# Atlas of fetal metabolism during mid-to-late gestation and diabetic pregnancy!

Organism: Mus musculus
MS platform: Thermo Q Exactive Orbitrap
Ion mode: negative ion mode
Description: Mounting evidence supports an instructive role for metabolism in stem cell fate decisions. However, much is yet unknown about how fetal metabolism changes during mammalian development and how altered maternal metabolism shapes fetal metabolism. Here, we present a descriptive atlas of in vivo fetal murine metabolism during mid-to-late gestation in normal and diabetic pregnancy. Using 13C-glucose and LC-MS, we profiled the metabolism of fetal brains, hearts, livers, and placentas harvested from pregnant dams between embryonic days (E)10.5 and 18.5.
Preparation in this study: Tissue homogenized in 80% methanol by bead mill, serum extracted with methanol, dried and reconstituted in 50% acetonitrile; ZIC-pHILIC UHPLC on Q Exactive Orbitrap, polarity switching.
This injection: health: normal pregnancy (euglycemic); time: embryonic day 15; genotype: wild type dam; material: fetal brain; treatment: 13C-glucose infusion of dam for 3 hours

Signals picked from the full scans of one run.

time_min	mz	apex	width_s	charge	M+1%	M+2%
16.63	534.8139	2.3e4	24	-	-	-
16.69	456.8336	2.1e5	17	-	-	-
16.69	96.9869	2.0e5	24	-	-	-
16.69	100.9577	1.8e5	21	-	-	-
16.69	522.8049	1.8e5	17	-	-	-
16.69	100.0002	1.4e5	31	-	-	-
16.69	102.9885	1.2e5	27	-	-	-
16.69	100.9877	1.1e5	31	-	-	-
16.69	500.8236	8.8e4	14	-	-	-
16.69	122.9709	8.5e4	21	-	-	-
16.69	124.0002	7.2e4	28	-	-	-
16.69	383.8555	7.2e4	14	-	-	-
16.69	122.9700	6.4e4	21	-	-	-
16.69	187.9543	5.9e4	17	-	-	-
16.69	178.9744	4.5e4	59	-	-	-
16.69	100.9887	4.0e4	21	-	-	-
16.69	122.9849	3.5e4	17	-	-	-
16.69	184.9945	3.4e4	24	-	-	-
16.69	81.9896	3.0e4	38	-	-	-
16.69	144.9929	2.9e4	24	-	-	-
16.69	122.9722	2.9e4	14	-	-	-
16.74	100.9954	2.1e5	28	-	-	-
16.74	424.8281	1.8e5	14	-	-	-
16.74	101.0108	1.6e5	27	-	-	-
16.74	538.7790	1.4e5	14	-	-	-
16.74	122.9807	1.3e5	17	-	-	-
16.74	472.8072	1.3e5	14	-	-	-
16.74	123.0020	9.7e4	31	-	-	-
16.74	82.9734	7.4e4	41	-	-	-
16.74	328.8875	6.1e4	14	-	-	-
16.74	312.8746	5.8e4	14	-	-	-
16.74	372.8770	5.7e4	14	-	-	-
16.74	182.9965	4.9e4	73	-	-	-
16.74	189.0081	4.1e4	27	-	-	-
16.74	167.0127	3.2e4	21	-	-	-
16.74	253.9055	3.0e4	14	-	-	-
16.74	185.0283	2.9e4	17	-	-	-
16.74	220.1460	2.0e4	21	-	-	-
16.80	222.9229	1.8e5	21	-	-	-
16.80	178.9329	1.5e5	17	-	-	-
16.80	187.9333	1.3e5	21	-	-	-
16.80	246.9034	1.2e5	17	-	-	-
16.80	100.9743	9.2e4	24	-	-	-
16.80	388.8512	8.3e4	17	-	-	-
16.80	138.9212	4.6e4	42	-	-	-
16.80	162.9060	1.7e4	14	-	-	-
16.86	262.8774	2.1e5	21	-	-	-
16.86	426.8068	1.2e5	14	-	-	-
16.86	244.9311	1.1e5	35	-	-	-
16.86	328.8486	9.5e4	14	-	-	-
16.86	138.9578	8.7e4	42	-	-	-
16.86	266.9132	7.8e4	21	-	-	-
16.86	158.9489	7.8e4	35	-	-	-
16.86	306.8668	7.1e4	17	-	-	-
16.86	160.9697	6.7e4	14	-	-	-
16.86	216.9301	6.4e4	35	-	-	-
16.86	366.8689	5.1e4	14	-	-	-
16.86	344.8612	4.7e4	14	-	-	-
16.86	184.9863	3.2e4	24	-	-	-
16.86	180.9510	3.0e4	17	-	-	-
16.86	166.9351	2.4e4	28	-	-	-
16.92	161.9563	2.2e5	31	-	-	-
16.92	404.8250	1.8e5	21	-	-	-
16.92	344.8226	1.4e5	21	-	-	-
16.92	564.7184	9.7e4	17	-	-	-
16.92	72.9612	8.6e4	24	-	-	-
16.92	203.9073	8.4e4	24	-	-	-
16.92	586.7006	7.9e4	14	-	-	-
16.92	466.7605	7.2e4	14	-	-	-
16.92	602.6745	7.1e4	38	-	-	-
16.92	504.7812	6.6e4	38	-	-	-
16.92	100.9961	6.5e4	28	-	-	-
16.92	220.8525	5.4e4	17	-	-	-
16.92	269.8796	5.4e4	17	-	-	-
16.92	220.9730	5.0e4	28	-	-	-
16.92	360.8354	4.8e4	21	-	-	-
16.92	520.7271	4.1e4	42	-	-	-
16.92	444.7790	4.1e4	35	-	-	-
16.92	163.9355	3.8e4	31	-	-	-
16.92	224.8826	3.4e4	28	-	-	-
16.97	480.7365	2.3e5	45	-	-	-
16.97	238.8970	2.2e5	28	-	-	-
16.97	116.9537	2.1e5	21	-	-	-
16.97	442.7808	1.6e5	31	-	-	-
16.97	160.9272	1.1e5	21	-	-	-
16.97	161.0013	1.1e5	17	-	-	-
16.97	182.9375	1.0e5	76	-	-	-
16.97	580.6932	9.3e4	45	-	-	-
16.97	482.7345	7.4e4	45	-	-	-
16.97	542.7369	7.4e4	49	-	-	-
16.97	284.8850	6.8e4	28	-	-	-
16.97	400.7888	6.7e4	28	-	-	-
16.97	154.8926	5.5e4	17	-	-	-
16.97	198.9124	5.2e4	24	-	-	-
16.97	159.9641	4.6e4	31	-	-	-
16.97	582.6908	4.5e4	42	-	-	-
16.97	298.8753	3.9e4	28	-	-	-
16.97	604.7366	3.8e4	17	-	-	-
16.97	280.8495	3.8e4	21	-	-	-
16.97	138.9445	3.8e4	21	-	-	-
16.97	240.8952	3.7e4	21	-	-	-
16.97	702.6296	3.7e4	42	-	-	-
16.97	74.9726	3.0e4	35	-	-	-
16.97	506.7786	2.4e4	35	-	-	-
16.97	95.9739	2.3e4	17	-	-	-
17.03	414.7651	2.1e5	49	-	-	-
17.03	141.9723	2.0e5	31	-	-	-
17.03	242.8944	1.8e5	28	-	-	-
17.03	116.9630	1.7e5	27	-	-	-
17.03	382.8431	1.6e5	24	-	-	-
17.03	520.7546	1.6e5	28	-	-	-
17.03	72.9746	1.3e5	14	-	-	-
17.03	134.9688	1.2e5	31	-	-	-
17.03	98.9473	9.3e4	21	-	-	-
17.03	160.9411	9.1e4	28	-	-	-
17.03	116.9643	8.7e4	31	-	-	-
17.03	160.8925	8.6e4	24	-	-	-
17.03	460.7528	8.6e4	28	-	-	-
17.03	498.7088	8.4e4	27	-	-	-
17.03	183.0268	8.1e4	45	-	-	-
17.03	72.9513	7.6e4	28	-	-	-
17.03	232.9044	7.6e4	35	-	-	-
17.03	198.9778	7.5e4	28	-	-	-
17.03	159.0052	7.2e4	38	-	-	-
17.03	160.9542	7.1e4	28	-	-	-
17.03	198.9137	7.1e4	21	-	-	-
17.03	160.9234	6.8e4	28	-	-	-
17.03	156.9383	6.8e4	42	-	-	-
17.03	476.7266	6.5e4	27	-	-	-
17.03	236.8729	6.3e4	18	-	-	-
17.03	182.8953	6.3e4	31	-	-	-
17.03	522.7528	5.8e4	24	-	-	-
17.03	236.7627	5.2e4	24	-	-	-
17.03	220.9228	5.1e4	28	-	-	-
17.03	236.9560	5.1e4	31	-	-	-
17.03	72.9701	5.0e4	21	-	-	-
17.03	598.6650	5.0e4	52	-	-	-
17.03	376.8094	4.9e4	24	-	-	-
17.03	198.8712	4.8e4	31	-	-	-
17.03	618.6485	4.6e4	45	-	-	-
17.03	97.9636	4.3e4	21	-	-	-
17.03	219.8813	4.2e4	18	-	-	-
17.03	196.9249	4.0e4	31	-	-	-
17.03	179.9284	4.0e4	21	-	-	-
17.03	182.9094	3.8e4	24	-	-	-
17.03	718.6040	3.8e4	45	-	-	-
17.03	184.9885	3.4e4	66	-	-	-
17.03	384.8412	3.3e4	24	-	-	-
17.03	114.9789	3.3e4	27	-	-	-
17.03	682.6468	3.2e4	42	-	-	-
17.03	139.9925	3.1e4	21	-	-	-
17.03	118.9706	3.1e4	21	-	-	-
17.03	620.6785	2.9e4	38	-	-	-
17.03	620.6460	2.8e4	39	-	-	-
17.03	856.5149	2.7e4	42	-	-	-
17.03	500.7712	2.5e4	24	-	-	-
17.03	118.9220	2.3e4	21	-	-	-
17.03	489.7548	2.3e4	45	-	-	-
17.03	139.9304	2.3e4	17	-	-	-
17.03	140.0182	2.2e4	21	-	-	-
17.03	238.8842	2.1e4	24	-	-	-
17.03	742.6479	2.1e4	42	-	-	-
17.03	118.9420	2.1e4	24	-	-	-
17.03	202.9065	1.9e4	14	-	-	-
17.09	536.7286	1.8e5	21	-	-	-
17.09	115.9742	1.8e5	28	-	-	-
17.09	496.7105	1.8e5	56	-	-	-
17.09	474.7286	1.8e5	24	-	-	-
17.09	97.9824	1.6e5	35	-	-	-
17.09	376.7705	1.5e5	21	-	-	-
17.09	256.8694	1.4e5	24	-	-	-
17.09	240.8567	1.4e5	21	-	-	-
17.09	360.8614	1.2e5	21	-	-	-
17.09	72.9756	1.2e5	21	-	-	-
17.09	430.7385	1.1e5	24	-	-	-
17.09	400.8148	1.1e5	21	-	-	-
17.09	512.6837	9.9e4	24	-	-	-
17.09	596.6668	9.5e4	52	-	-	-
17.09	174.9230	9.4e4	21	-	-	-
17.09	558.7107	9.3e4	52	1	33	52
17.09	72.9853	9.0e4	28	-	-	-
17.09	658.6667	8.3e4	52	-	-	-
17.09	301.8274	8.2e4	21	-	-	-
17.09	285.8536	8.2e4	24	-	-	-
17.09	636.6847	7.9e4	24	-	-	-
17.09	538.7266	7.8e4	21	-	-	-
17.09	154.9356	7.7e4	21	-	-	-
17.09	498.7731	7.6e4	21	-	-	-
17.09	416.7628	7.4e4	27	-	-	-
17.09	620.7107	7.2e4	35	-	-	-
17.09	674.6405	6.8e4	18	-	-	-
17.09	574.6842	6.8e4	21	-	-	-
17.09	154.8946	6.2e4	14	-	-	-
17.09	154.8629	6.1e4	21	-	-	-
17.09	100.9633	5.8e4	31	-	-	-
17.09	72.9705	5.8e4	24	-	-	-
17.09	340.8124	5.4e4	18	-	-	-
17.09	202.9170	5.3e4	70	-	-	-
17.09	514.6821	4.8e4	21	-	-	-
17.09	202.9005	4.6e4	24	-	-	-
